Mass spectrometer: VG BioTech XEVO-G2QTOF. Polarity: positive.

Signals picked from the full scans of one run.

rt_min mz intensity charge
9.83 131.532 3.0e2 -
9.83 186.962 3.1e2 -
9.84 186.980 4.5e2 -
9.84 141.957 3.0e2 -
9.84 186.956 5.1e2 -
9.84 186.983 4.5e2 -
9.85 154.969 3.0e2 -
9.85 223.989 4.7e2 -
9.85 171.151 2.6e2 -
9.86 158.001 2.8e2 -
9.86 186.981 4.8e2 -
9.86 182.988 3.4e2 -
9.86 182.962 4.0e2 -
9.87 141.958 3.5e2 -
9.87 112.521 3.3e2 -
9.87 186.981 4.9e2 -
9.89 154.993 2.7e2 -
9.89 195.993 3.0e2 -
9.90 131.532 2.7e2 -
9.91 140.996 3.9e2 -
9.91 158.001 3.1e2 -
9.92 223.985 3.2e2 -
9.93 141.983 3.2e2 -
9.93 143.959 3.1e2 -
9.93 186.986 4.1e2 -
9.94 112.518 5.2e2 -
9.94 131.534 2.7e2 -
9.95 186.982 4.6e2 -
9.95 154.989 3.0e2 -
9.95 154.968 2.6e2 -
9.96 182.962 3.8e2 -
9.96 182.983 3.9e2 -
9.97 141.960 3.2e2 -
9.98 223.990 5.2e2 -
9.98 140.995 3.2e2 -
9.98 182.964 4.6e2 -
9.99 154.966 2.6e2 -
10.00 182.984 3.2e2 -
10.00 195.991 3.2e2 -
10.00 110.521 3.1e2 -
10.01 186.981 4.7e2 -
10.01 131.533 2.8e2 -
10.01 141.959 3.1e2 -
10.01 140.993 3.0e2 -
10.01 277.215 5.4e2 -
10.02 112.519 6.1e2 -
10.02 143.959 2.8e2 -
10.03 171.148 2.6e2 -
10.04 113.017 5.8e2 -
10.04 100.509 3.2e2 -
10.05 140.996 4.4e2 -
10.06 109.521 4.2e2 -
10.06 154.967 2.9e2 -
10.06 182.967 4.9e2 -
10.06 195.996 3.2e2 -
10.06 182.962 4.8e2 -
10.07 195.994 4.5e2 -
10.08 131.533 3.3e2 -
10.08 141.984 2.9e2 -
10.09 186.957 4.7e2 -
10.09 110.521 2.9e2 -
10.10 182.962 5.9e2 -
10.10 182.985 5.5e2 -
10.10 484.391 2.7e2 -
10.10 178.992 2.9e2 -
10.10 143.959 2.7e2 -
10.11 223.989 6.3e2 -
10.11 140.995 5.0e2 -
10.11 141.959 3.3e2 -
10.11 195.994 5.5e2 -
10.12 149.991 2.8e2 -
10.12 291.255 2.6e2 -
10.13 110.522 3.8e2 -
10.14 113.019 4.5e2 -
10.14 131.533 3.8e2 -
10.14 335.278 3.6e2 -
10.15 195.994 4.2e2 -
10.15 154.991 3.2e2 -
10.16 100.509 2.7e2 -
10.17 186.982 6.2e2 1
10.17 171.152 3.3e2 -
10.18 156.990 2.8e2 -
10.18 113.017 5.7e2 -
10.18 110.519 2.7e2 -
10.19 141.957 3.2e2 -
10.19 171.149 3.1e2 -
10.19 156.990 3.8e2 -
10.20 195.995 5.1e2 -
10.20 126.972 3.5e2 -
10.20 110.522 2.8e2 -
10.20 154.990 2.8e2 -
10.21 141.960 3.1e2 -
10.23 182.985 6.2e2 -
10.23 130.053 2.8e2 -
10.23 265.201 6.1e2 -
10.23 154.970 2.7e2 -
10.24 298.074 3.8e2 1
10.24 149.988 3.5e2 -
10.24 290.233 4.9e2 -
10.24 186.960 4.5e2 -
10.25 186.984 4.6e2 -
10.25 300.077 4.0e2 -
10.25 182.963 6.4e2 -
10.25 131.533 4.2e2 -
10.25 101.060 4.7e2 -
10.25 186.954 3.6e2 -
10.26 141.958 3.1e2 -
10.26 132.532 2.6e2 -
10.26 186.981 6.1e2 -
10.26 154.967 3.7e2 -
10.27 113.018 5.0e2 -
10.27 142.992 2.7e2 -
10.28 131.534 3.6e2 -
10.29 126.972 3.2e2 -
10.29 137.963 2.6e2 -
10.29 130.050 3.0e2 -
10.29 131.532 3.2e2 -
10.30 195.994 5.5e2 -
10.30 154.990 3.7e2 -
10.30 113.018 4.7e2 -
10.30 100.510 2.9e2 -
10.30 140.995 3.9e2 -
10.31 186.980 4.1e2 -
10.31 126.970 3.4e2 -
10.31 205.195 2.9e2 -
10.32 110.520 3.2e2 -
10.32 141.984 3.5e2 -
10.32 186.984 5.5e2 -
10.32 131.534 4.6e2 -
10.33 186.955 3.8e2 -
10.33 149.987 2.7e2 -
10.33 186.957 4.1e2 1
10.34 182.984 4.9e2 -
10.34 131.534 3.2e2 -
10.35 143.960 4.0e2 -
10.35 140.997 2.8e2 -
10.35 186.988 3.0e2 -
10.37 301.140 2.9e2 -
10.37 143.959 3.3e2 -
10.37 205.083 3.2e2 -
10.37 141.958 2.8e2 -
10.37 182.987 4.4e2 -
10.37 139.985 3.8e2 -
10.37 171.149 2.9e2 -
10.38 178.992 2.8e2 -
10.38 186.983 6.2e2 -
10.39 140.995 4.3e2 -
10.39 126.975 2.9e2 -
10.40 195.993 6.2e2 -
10.40 154.965 3.2e2 -
10.40 224.991 3.0e2 -
10.40 284.911 2.8e2 -
10.41 317.114 4.9e2 -
10.41 182.986 4.5e2 -
10.41 149.988 3.4e2 -
10.42 178.991 3.0e2 -
10.42 186.955 4.0e2 -
10.42 301.143 5.1e2 -
10.42 141.983 3.9e2 -
10.42 276.053 3.4e2 1
10.42 285.171 4.2e2 -
10.43 219.988 3.6e2 -
10.43 154.968 3.4e2 -
10.44 100.510 3.1e2 -
10.44 301.138 4.1e2 -
10.44 186.985 5.5e2 -
10.44 195.994 4.9e2 -
10.45 126.970 3.0e2 -
10.45 142.993 2.7e2 -
10.46 141.959 4.2e2 -
10.46 186.957 3.2e2 -
10.47 171.152 2.9e2 -
10.48 140.992 2.9e2 -
10.48 142.992 2.7e2 -
10.49 131.534 5.1e2 -
10.49 156.993 2.9e2 -
10.49 154.966 3.8e2 -
10.50 143.957 3.1e2 -
10.50 131.533 3.6e2 -
10.51 143.960 3.1e2 -
10.52 149.988 3.9e2 -
10.52 178.993 2.9e2 -
10.52 154.964 4.6e2 -
10.52 171.149 3.8e2 -
10.53 284.912 3.0e2 -
10.53 154.968 4.2e2 -
10.53 149.024 4.1e2 -
10.53 186.988 4.0e2 -
10.53 126.972 3.5e2 -
10.54 137.964 2.7e2 -
10.54 178.989 3.4e2 -
10.55 182.985 4.6e2 -
10.55 195.990 5.1e2 -
10.55 131.534 4.1e2 -
10.55 154.969 5.9e2 -
10.55 100.510 3.6e2 -
10.56 186.988 3.2e2 -
10.57 186.956 2.9e2 -
10.57 182.987 4.6e2 -
10.57 131.533 3.9e2 -
10.57 171.150 3.4e2 -
10.57 178.988 2.9e2 -
10.57 139.991 5.3e2 -
10.57 224.989 4.1e2 -
10.58 154.965 4.4e2 -
10.58 158.957 2.8e2 -
10.59 149.023 3.8e2 -
10.59 140.993 3.4e2 -
10.59 126.972 3.9e2 -
10.61 178.992 3.4e2 -
10.61 100.509 3.7e2 -
10.61 284.911 2.8e2 -
10.61 178.991 3.1e2 -
10.61 114.018 3.0e2 -
10.61 171.151 2.8e2 -
10.62 183.963 3.3e2 -
10.62 158.963 4.0e2 -
10.63 182.983 2.8e2 -
10.63 182.988 3.9e2 -
10.63 141.959 3.0e2 -
10.64 126.972 3.6e2 -
10.64 131.532 4.0e2 -
10.64 110.521 2.8e2 -
10.64 140.995 4.6e2 -
10.65 178.989 3.6e2 -
10.66 224.990 3.1e2 -
10.66 131.532 4.0e2 -
10.67 228.233 3.2e2 -
10.67 141.984 4.1e2 -
10.67 182.986 4.6e2 -
10.67 186.957 3.0e2 -
10.67 142.991 2.8e2 -
10.67 144.983 2.7e2 -
10.68 149.989 3.8e2 -
10.68 143.958 3.1e2 -
10.68 284.910 2.8e2 -
10.68 109.523 2.7e2 -
10.69 110.520 2.7e2 -
10.69 112.519 5.8e2 -
10.70 113.018 4.8e2 -
10.70 156.993 2.9e2 -
10.71 131.533 3.8e2 -
10.71 154.968 3.7e2 -
10.72 141.985 3.0e2 -
10.72 110.521 3.3e2 -
10.72 149.027 2.7e2 -
10.72 149.988 4.0e2 -
10.73 182.987 3.3e2 -
10.73 149.023 3.2e2 -
10.74 182.962 6.4e2 -
10.75 110.521 3.0e2 -
10.75 158.962 4.6e2 -
10.75 171.151 4.1e2 -
10.78 154.990 3.7e2 -
10.78 182.984 4.1e2 -
10.78 186.958 2.7e2 -
10.78 126.973 3.1e2 -
10.79 141.961 2.6e2 -
10.79 171.151 4.3e2 -
10.80 186.982 3.2e2 -
10.81 154.994 3.2e2 -
10.81 111.522 6.3e2 -
10.81 140.995 2.9e2 -
10.82 131.533 2.7e2 -
10.82 110.521 3.7e2 -
10.85 101.070 4.5e2 -
10.85 368.430 4.2e2 -
10.86 279.094 3.9e2 -
10.86 170.098 2.9e2 -
10.86 186.985 2.8e2 -
10.86 182.983 2.6e2 -
10.87 368.421 3.2e2 1
10.87 550.433 3.7e2 -
10.87 171.155 2.7e2 -
10.88 112.520 3.7e2 -
10.88 101.073 3.0e2 -
10.89 284.912 5.0e2 -
10.89 279.092 3.6e2 -
10.89 111.522 6.4e2 -
10.89 354.282 3.5e2 -
10.89 279.158 3.2e2 -
10.90 182.962 4.4e2 -
10.90 622.473 3.3e2 -
10.90 338.341 4.8e2 -
10.90 482.398 2.7e2 -
10.90 144.983 6.0e2 -
10.90 693.630 4.8e2 -
10.90 113.018 3.8e2 -
10.90 196.065 3.4e2 -
10.90 377.331 2.8e2 -
10.91 658.509 4.3e2 -
10.91 136.022 3.1e2 -
10.91 640.283 4.7e2 -
10.91 112.519 3.8e2 -
10.91 223.990 5.5e2 -
10.91 391.287 4.8e2 -
10.91 279.165 3.6e2 -
10.91 200.175 3.1e2 -
10.91 361.225 2.7e2 -
10.92 614.481 3.7e2 -
10.92 746.558 3.4e2 -
10.92 205.199 2.7e2 -
10.92 184.984 3.6e2 -
10.92 228.236 3.3e2 -
10.92 219.174 3.2e2 -
10.92 377.322 3.1e2 -
10.93 205.086 3.2e2 -
10.93 182.964 3.2e2 -
10.93 111.118 5.3e2 -
10.93 354.281 4.4e2 -
10.93 502.367 2.7e2 -
10.93 282.282 5.0e2 -
10.93 606.247 6.0e2 -
10.94 223.169 3.5e2 -
10.94 590.429 3.0e2 -
10.94 570.459 6.2e2 -
10.94 526.433 5.8e2 -
10.94 279.159 5.3e2 -
10.94 338.351 5.1e2 -
10.94 422.353 2.8e2 -
10.94 656.277 2.9e2 -
10.94 513.361 2.7e2 -
10.94 526.426 5.0e2 -
10.94 199.177 4.6e2 -
10.94 571.471 2.7e2 -
10.95 139.988 2.9e2 -
10.95 282.278 4.9e2 -
10.95 502.376 3.0e2 -
10.95 219.177 4.5e2 -
10.95 655.272 3.4e2 -
10.95 111.521 3.0e2 -
10.95 172.152 2.8e2 -
10.96 570.472 4.4e2 -
10.96 136.022 4.4e2 -
10.96 627.664 5.8e2 -
10.96 608.255 3.9e2 -
10.96 527.427 3.2e2 -
10.96 656.294 3.2e2 -
10.96 227.198 2.9e2 -
10.96 658.525 4.3e2 -
10.96 639.287 4.3e2 -
10.96 694.403 3.5e2 -
10.96 338.334 3.3e2 -
10.96 205.085 3.1e2 -
10.96 179.061 2.9e2 -
10.96 339.341 3.0e2 -
10.96 337.335 2.9e2 -
10.96 150.026 2.8e2 -
10.96 391.279 5.8e2 -
10.96 607.257 4.5e2 -
10.96 546.402 3.4e2 -
10.96 228.198 3.4e2 1
10.96 694.414 2.6e2 -
10.96 659.515 3.4e2 -
10.97 644.497 4.4e2 1
10.97 355.289 2.8e2 -
10.97 238.203 2.6e2 -
10.97 571.460 3.1e2 -
10.97 146.980 5.1e2 -
10.97 428.341 2.9e2 -
10.97 238.200 2.9e2 -
10.98 650.377 5.0e2 -
10.98 600.473 4.6e2 -
10.98 651.371 3.2e2 -
10.98 251.184 4.3e2 -
10.98 184.169 3.4e2 -
10.98 212.172 2.8e2 -
10.98 502.374 3.3e2 -
10.98 600.464 4.6e2 -
10.98 198.185 3.7e2 -
10.99 195.136 4.4e2 -
10.99 703.543 3.9e2 -
10.99 438.381 5.7e2 -
10.99 354.279 4.1e2 -
10.99 142.098 3.4e2 -
10.99 627.655 3.4e2 -
10.99 747.566 3.2e2 -
10.99 639.281 3.1e2 -
10.99 205.086 3.0e2 -
10.99 182.965 2.8e2 -
10.99 599.410 3.9e2 -
10.99 606.365 3.7e2 -
10.99 184.172 3.7e2 -
10.99 790.588 3.6e2 1
10.99 170.154 2.7e2 -
10.99 133.079 2.7e2 -
10.99 181.123 5.5e2 -
10.99 562.322 4.4e2 1
10.99 518.298 4.1e2 1
10.99 253.216 2.8e2 -
10.99 156.138 2.8e2 -
11.00 483.415 3.5e2 -
11.00 546.396 2.7e2 -
11.00 381.243 4.3e2 -
11.00 562.332 4.2e2 -
11.00 339.341 2.7e2 -
11.00 655.274 4.3e2 1
11.00 199.178 3.3e2 -
11.00 616.410 3.3e2 -
11.00 606.348 3.5e2 1
